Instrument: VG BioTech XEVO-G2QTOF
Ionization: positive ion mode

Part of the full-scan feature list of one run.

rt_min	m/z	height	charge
12.75	106.905	9.9e1	-
13.27	97.965	4.0e1	-
13.44	141.960	1.2e2	-
13.53	97.964	9.8e1	-
13.71	97.968	1.7e2	-
13.75	141.961	8.1e1	-
13.82	141.956	7.7e1	-
13.86	97.972	5.4e1	-
13.88	141.962	5.6e1	-
13.92	141.957	1.5e2	-
14.04	97.966	1.3e2	-
14.16	97.969	1.0e2	-
14.19	97.968	1.6e2	-
14.33	97.964	8.0e1	-
14.43	141.962	5.5e1	-
14.47	97.970	1.2e2	-
14.47	141.959	8.7e1	-
14.57	141.950	2.3e1	-
14.74	141.955	8.8e1	-
14.83	97.967	2.0e2	-
14.87	141.953	3.7e1	-
